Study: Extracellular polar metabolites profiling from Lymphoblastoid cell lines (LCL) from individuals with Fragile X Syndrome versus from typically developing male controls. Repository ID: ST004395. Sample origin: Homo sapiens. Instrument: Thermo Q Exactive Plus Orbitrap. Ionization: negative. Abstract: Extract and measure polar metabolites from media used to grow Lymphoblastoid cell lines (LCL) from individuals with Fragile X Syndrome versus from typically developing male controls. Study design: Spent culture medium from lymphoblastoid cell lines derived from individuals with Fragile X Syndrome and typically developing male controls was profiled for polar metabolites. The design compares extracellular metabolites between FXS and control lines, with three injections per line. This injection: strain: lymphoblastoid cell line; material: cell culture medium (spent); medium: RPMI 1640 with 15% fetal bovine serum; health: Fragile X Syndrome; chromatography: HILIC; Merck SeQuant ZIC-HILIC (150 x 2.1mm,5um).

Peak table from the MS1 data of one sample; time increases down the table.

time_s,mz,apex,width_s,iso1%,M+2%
191,241.084,1.9e5,16,6,-
191,118.003,1.8e5,10,-,-
191,170.046,1.6e5,25,-,-
191,97.003,1.6e5,23,-,-
191,122.071,1.5e5,39,-,-
191,223.073,1.5e5,25,-,-
191,135.011,1.3e5,14,-,-
191,84.019,1.3e5,16,-,-
191,100.998,1.2e5,9,-,-
191,154.061,1.2e5,22,-,-
191,217.072,1.2e5,45,-,-
191,267.100,1.1e5,9,-,-
191,188.034,1.1e5,20,-,-
191,123.066,1.1e5,39,-,-
191,76.987,1.0e5,7,-,-
191,356.048,1.0e5,12,-,-
191,137.054,1.0e5,10,-,-
191,96.044,9.8e4,10,-,-
191,141.029,9.8e4,15,-,-
191,126.030,9.7e4,10,-,-
191,215.068,9.5e4,20,-,-
191,153.066,9.5e4,107,-,-
191,121.003,9.5e4,39,-,-
191,122.054,9.2e4,42,-,-
191,241.120,9.1e4,19,-,-
191,208.062,9.0e4,36,-,-
191,148.070,9.0e4,38,-,-
191,176.093,8.7e4,25,-,-
191,268.095,8.6e4,7,-,-
191,238.084,8.4e4,6,-,-
191,195.067,8.3e4,12,-,-
191,139.061,8.1e4,25,-,-
191,182.056,7.6e4,12,-,-
191,188.082,7.3e4,15,-,-
191,215.057,7.3e4,23,-,-
191,180.040,7.0e4,42,-,-
191,168.040,7.0e4,12,-,-
191,216.052,6.9e4,42,-,-
191,259.095,6.9e4,9,-,-
191,376.034,6.9e4,15,-,-
191,227.093,6.7e4,3,-,-
191,234.099,6.6e4,4,-,-
191,84.044,6.3e4,16,-,-
191,160.087,6.3e4,22,-,-
191,124.014,6.2e4,12,-,-
191,199.098,6.2e4,23,-,-
191,154.025,6.1e4,9,-,-
191,244.120,6.0e4,13,-,-
191,245.115,5.8e4,4,-,-
191,280.132,5.8e4,12,-,-
191,149.071,5.6e4,22,-,-
191,224.057,5.5e4,6,-,-
191,163.069,5.5e4,7,-,-
191,273.111,5.3e4,6,-,-
191,265.121,5.0e4,19,-,-
191,252.089,4.8e4,9,-,-
191,245.079,4.7e4,9,-,-
191,233.068,4.5e4,12,-,-
191,265.084,4.5e4,4,-,-
191,163.025,4.3e4,7,-,-
191,165.066,4.3e4,6,-,-
193,438.026,1.3e5,16,-,-
194,375.031,2.6e5,17,-,-
194,729.087,1.6e5,12,47,-
194,198.513,9.5e4,16,-,-
194,156.066,5.4e4,10,-,-
194,158.126,4.6e4,7,-,-
196,352.041,3.0e5,19,-,-
196,353.026,7.0e4,13,-,-
196,257.079,6.3e4,28,-,-
196,190.054,4.9e4,6,-,-
196,242.013,7.5e4,11,-,-
197,398.034,1.4e5,16,-,-
197,176.522,1.1e5,14,-,-
197,136.890,7.9e4,28,-,-
197,144.044,7.6e4,17,-,-
197,415.023,7.3e4,18,28,-
199,101.023,4.1e5,9,-,-
199,71.012,1.7e5,6,-,-
199,113.023,1.3e5,9,-,-
200,92.994,5.4e4,10,-,-
200,82.953,5.4e4,14,-,-
202,192.088,4.7e4,9,-,-
203,204.980,2.1e5,13,-,-
203,174.022,9.8e4,16,-,-
203,96.976,4.4e4,7,-,-
204,117.054,3.2e5,30,-,-
204,110.999,6.1e4,26,-,-
206,176.038,1.1e5,20,-,-
206,149.054,1.1e5,25,-,-
206,131.060,7.6e4,9,-,-
206,176.065,5.7e4,16,-,-
206,145.059,4.6e4,10,-,-
207,94.003,3.3e5,16,-,-
207,117.019,2.9e5,7,-,-
207,79.029,1.6e5,20,-,-
207,97.003,1.4e5,10,-,-
207,126.030,1.0e5,16,-,-
207,136.998,9.8e4,54,-,-
207,219.088,9.6e4,26,-,-
207,189.089,8.8e4,26,-,-
207,125.071,6.9e4,32,-,-
207,155.045,6.2e4,43,-,-
207,163.025,6.0e4,9,-,-
207,127.014,5.9e4,13,-,-
207,142.050,5.7e4,16,-,-
207,215.104,5.6e4,23,-,-
207,152.082,5.1e4,13,-,-
207,139.061,5.0e4,9,-,-
207,122.966,4.9e4,13,-,-
209,115.014,1.3e5,20,-,-
209,215.093,1.2e5,62,-,-
209,141.020,9.5e4,15,-,-
209,328.151,9.3e4,34,-,-
209,141.029,9.2e4,12,-,-
209,220.083,8.7e4,16,-,-
209,180.040,8.2e4,16,-,-
209,96.044,7.7e4,43,-,-
209,119.048,7.3e4,17,-,-
209,199.098,7.3e4,12,-,-
209,121.003,7.2e4,65,-,-
209,181.051,6.9e4,29,-,-
209,112.003,6.9e4,13,-,-
209,175.025,6.8e4,26,-,-
209,124.039,6.7e4,33,-,-
209,102.055,6.5e4,17,-,-
209,175.098,6.1e4,10,-,-
209,201.041,5.8e4,12,-,-
209,107.060,5.8e4,16,-,-
209,123.038,5.7e4,15,-,-
209,72.008,5.6e4,43,-,-
209,226.092,5.6e4,4,-,-
209,258.100,5.4e4,13,-,-
209,269.079,5.2e4,9,-,-
209,99.055,5.1e4,9,-,-
209,198.041,5.0e4,9,-,-
209,107.031,5.0e4,19,-,-
209,185.057,5.0e4,7,-,-
209,232.120,4.7e4,9,-,-
210,144.065,1.2e5,25,-,-
210,106.036,1.1e5,16,-,-
212,267.091,1.0e5,32,-,-
212,164.057,7.5e4,26,-,-
212,208.062,6.4e4,13,-,-
212,154.025,6.0e4,7,-,-
212,93.027,5.5e4,22,-,-
212,174.086,5.0e4,12,-,-
212,221.067,4.7e4,6,-,-
213,189.067,8.5e4,38,-,-
213,215.068,7.9e4,26,-,-
213,195.067,7.3e4,29,-,-
213,139.075,6.4e4,13,-,-
213,137.054,6.3e4,20,-,-
215,233.012,5.3e4,15,-,-
215,205.109,4.8e4,6,-,-
216,123.066,8.8e4,59,-,-
216,176.093,6.8e4,12,-,-
216,139.061,5.8e4,12,-,-
216,217.084,5.7e4,26,-,-
216,129.045,5.5e4,22,-,-
216,174.030,5.0e4,13,-,-
216,110.071,4.8e4,35,-,-
216,84.044,4.7e4,13,-,-
218,203.001,1.1e5,13,-,-
218,219.175,5.5e4,36,-,-
218,120.032,5.2e4,13,-,-
218,135.944,5.0e4,12,-,-
220,106.036,8.4e4,16,-,-
220,122.966,5.4e4,12,-,-
220,199.098,5.2e4,12,-,-
220,193.061,4.8e4,14,-,-
220,163.069,4.7e4,9,-,-
220,113.023,4.5e4,12,-,-
222,194.045,2.6e5,14,-,-
222,215.057,5.8e4,32,-,-
222,107.060,5.6e4,13,-,-
223,87.044,3.1e5,35,-,-
223,227.997,7.9e4,13,-,-
225,133.991,8.6e4,14,-,-
225,255.992,6.2e4,10,-,-
225,178.046,5.6e4,12,-,-
225,134.912,5.1e4,13,-,-
225,102.055,4.9e4,14,-,-
225,182.056,4.9e4,7,-,-
225,92.994,4.4e4,6,-,-
226,80.010,7.1e4,36,-,-
226,82.953,5.3e4,17,-,-
226,141.019,4.6e4,7,-,-
228,177.022,3.9e5,17,-,-
228,146.024,4.9e4,13,-,-
228,267.992,9.3e4,13,-,-
229,150.055,3.7e5,16,-,-
229,107.037,1.3e5,9,-,-
229,163.070,5.2e4,14,-,-
229,163.050,4.8e4,7,-,-
229,201.041,4.8e4,17,-,-
229,112.014,4.4e4,13,-,-
231,117.020,2.7e5,32,-,-
231,345.126,1.3e5,10,28,-
231,138.055,1.1e5,26,-,-
231,213.051,8.8e4,19,-,-
231,73.016,8.6e4,25,-,-
231,212.002,8.5e4,14,-,-
231,76.987,5.8e4,9,-,-
231,231.006,5.4e4,9,-,-
231,152.082,5.3e4,13,-,-
231,126.055,4.9e4,25,-,-
231,206.068,4.7e4,13,-,-
232,166.050,2.2e5,19,-,-
232,179.057,1.8e5,48,-,-
232,151.061,1.3e5,10,-,-
232,100.998,1.2e5,61,-,-
232,220.083,9.4e4,3,-,-
232,126.030,7.9e4,38,-,-
232,281.089,7.1e4,18,-,-
232,72.992,6.7e4,25,-,-
232,141.020,6.7e4,6,-,-
232,148.070,6.5e4,10,-,-
232,178.025,5.8e4,23,-,-
232,186.066,5.7e4,9,-,-
232,135.944,5.6e4,12,-,-
232,139.061,5.3e4,7,-,-
232,115.919,5.2e4,20,-,-
232,167.045,5.2e4,6,-,-
232,109.076,5.0e4,6,-,-
232,83.032,4.9e4,9,-,-
232,164.034,4.7e4,9,-,-
232,156.040,4.4e4,7,-,-
233,176.071,5.7e4,36,-,-
235,352.106,6.9e4,38,-,-
235,118.926,6.6e4,64,-,-
235,162.892,5.9e4,7,-,-
235,113.023,5.8e4,12,-,-
238,351.102,3.5e5,42,-,-
238,179.034,2.0e5,19,-,-
238,136.039,6.3e4,16,-,-
238,94.037,5.5e4,12,-,-
239,255.089,1.7e5,23,-,-
239,107.049,9.7e4,19,-,-
239,71.012,6.1e4,12,-,-
239,103.998,5.6e4,51,-,-
239,181.994,5.5e4,12,-,-
239,92.994,5.2e4,9,-,-
239,149.071,4.6e4,6,-,-
241,121.028,2.7e5,38,-,-
241,197.057,8.5e4,62,-,-
241,242.013,1.7e5,15,7,4
244,197.082,1.3e5,110,-,-
244,186.040,1.2e5,26,-,-
244,211.061,1.0e5,22,-,-
244,158.126,5.6e4,7,-,-
244,138.018,4.7e4,6,-,-
244,122.966,4.5e4,17,-,-
245,142.050,7.0e4,29,-,-
245,124.058,5.8e4,12,-,-
246,117.020,3.9e5,20,-,-
246,174.066,3.6e5,17,-,-
246,174.078,3.4e5,27,-,-
246,160.062,3.3e5,27,-,-
246,203.093,3.0e5,38,-,-
246,135.066,2.8e5,48,-,-
246,147.030,2.6e5,14,-,-
246,230.104,2.2e5,6,-,-
246,243.100,2.1e5,15,-,-
246,203.057,2.1e5,12,-,-
246,117.045,1.9e5,6,-,-
246,143.035,1.9e5,38,-,-
246,176.057,1.8e5,14,-,-
246,151.061,1.8e5,29,-,-
246,226.073,1.7e5,19,-,-
246,193.072,1.7e5,25,-,-
246,229.084,1.7e5,7,-,-
246,227.104,1.6e5,7,-,-
246,172.051,1.6e5,14,-,-
246,240.089,1.6e5,6,-,-
246,137.046,1.5e5,14,-,-
246,115.029,1.5e5,62,-,-
246,251.105,1.5e5,6,-,-
246,212.057,1.5e5,26,-,-
246,149.035,1.4e5,36,-,-
246,244.084,1.4e5,3,-,-
246,187.073,1.4e5,33,-,-
246,108.032,1.4e5,38,-,-
246,119.035,1.4e5,7,-,-
246,232.084,1.4e5,3,-,-
246,201.089,1.3e5,64,-,-
246,149.082,1.3e5,19,-,-
246,146.046,1.3e5,23,-,-
246,257.115,1.3e5,6,-,-
246,253.084,1.3e5,8,-,-
246,195.067,1.3e5,7,-,-
246,266.116,1.3e5,6,-,-
246,119.043,1.2e5,17,-,-
246,157.076,1.2e5,26,-,-
246,164.065,1.2e5,10,-,-
246,123.030,1.2e5,27,-,-
246,214.109,1.1e5,10,-,-
246,93.044,1.1e5,17,-,-
246,190.061,1.1e5,65,-,-
246,187.098,1.1e5,72,-,-
246,178.072,1.0e5,19,-,-
246,220.083,1.0e5,9,-,-
246,155.045,1.0e5,16,-,-
246,84.019,1.0e5,29,-,-
246,175.025,1.0e5,6,-,-
246,231.099,9.6e4,7,-,-
246,149.071,9.5e4,17,-,-
246,222.078,9.4e4,6,-,-
246,278.116,9.3e4,8,-,-
246,176.093,8.7e4,20,-,-
246,253.121,8.6e4,6,-,-
246,217.084,8.6e4,23,-,-
246,226.084,8.5e4,6,-,-
246,182.056,8.5e4,9,-,-
246,186.066,8.5e4,17,-,-
246,124.014,8.4e4,26,-,-
246,129.045,8.4e4,6,-,-
246,167.057,8.3e4,76,-,-
246,206.068,8.1e4,14,-,-
246,180.041,7.9e4,42,-,-
246,152.082,7.9e4,19,-,-
246,192.077,7.8e4,48,-,-
246,171.030,7.8e4,20,-,-
246,181.051,7.7e4,13,-,-
246,242.068,7.6e4,3,-,-
246,188.082,7.6e4,22,-,-
246,231.088,7.5e4,6,-,-
246,192.088,7.4e4,19,-,-
246,139.061,7.4e4,19,-,-
246,141.020,7.3e4,9,-,-
246,127.014,7.2e4,10,-,-
246,170.071,7.1e4,70,-,-
246,215.104,7.1e4,27,-,-
246,234.099,7.1e4,9,-,-
246,198.041,7.1e4,6,-,-
246,281.116,7.1e4,10,-,-
246,221.067,6.4e4,3,-,-
246,124.039,6.3e4,12,-,-
246,225.077,6.1e4,4,-,-
246,245.115,6.0e4,6,-,-
246,84.044,5.9e4,16,-,-
246,279.100,5.8e4,6,-,-
246,112.003,5.8e4,26,-,-
246,154.025,5.7e4,10,-,-
246,256.084,5.7e4,7,-,-
246,254.116,5.6e4,14,-,-
246,167.045,5.5e4,12,-,-
246,120.032,5.5e4,9,-,-
246,228.052,5.4e4,4,-,-
246,163.050,5.2e4,9,-,-
246,126.055,5.1e4,10,-,-
246,229.073,4.9e4,10,-,-
246,252.088,4.8e4,27,-,-
246,284.127,4.8e4,9,-,-
246,245.079,4.7e4,6,-,-
246,229.109,4.7e4,4,-,-
246,321.121,4.6e4,4,-,-
246,297.110,4.4e4,4,-,-
246,404.165,4.3e4,52,-,-
247,296.126,6.7e4,12,-,-
247,280.095,4.6e4,16,-,-
249,227.997,2.2e5,12,5,-
249,161.913,6.1e4,9,-,-
249,255.114,5.1e4,46,-,-
251,333.091,1.4e5,29,-,-
251,110.999,6.2e4,7,-,-
251,162.892,5.8e4,10,-,-
252,290.105,1.1e5,23,-,-
252,181.017,5.2e4,12,-,-
252,355.073,4.6e4,29,-,-
254,249.063,3.0e5,14,-,-
254,135.066,1.8e5,10,-,-
254,433.017,1.3e5,15,-,-
254,154.061,1.0e5,105,-,-
254,106.048,7.4e4,10,-,-
254,213.185,6.3e4,87,-,-
254,103.998,6.3e4,33,-,-
254,72.992,6.2e4,12,-,-
254,119.048,6.0e4,13,-,-
254,240.870,5.6e4,26,-,-
254,395.066,5.1e4,50,-,-
254,71.012,5.0e4,10,-,-
254,238.073,4.8e4,10,-,-
254,179.093,4.8e4,7,-,-
255,106.036,9.1e4,14,-,-
255,134.054,8.2e4,38,-,-
255,389.091,7.0e4,20,-,-
255,164.065,6.2e4,20,-,-
255,92.928,5.7e4,23,-,-
255,93.027,4.6e4,10,-,-
255,163.025,4.3e4,10,-,-
257,277.018,1.5e5,11,28,-
257,189.041,1.0e5,36,-,-
257,106.043,8.7e4,6,-,-
257,199.081,7.1e4,9,-,-
257,80.010,6.6e4,25,-,-
257,131.070,6.3e4,22,-,-
257,92.049,5.9e4,14,-,-
257,168.077,4.5e4,6,-,-
258,134.060,3.5e5,19,-,-
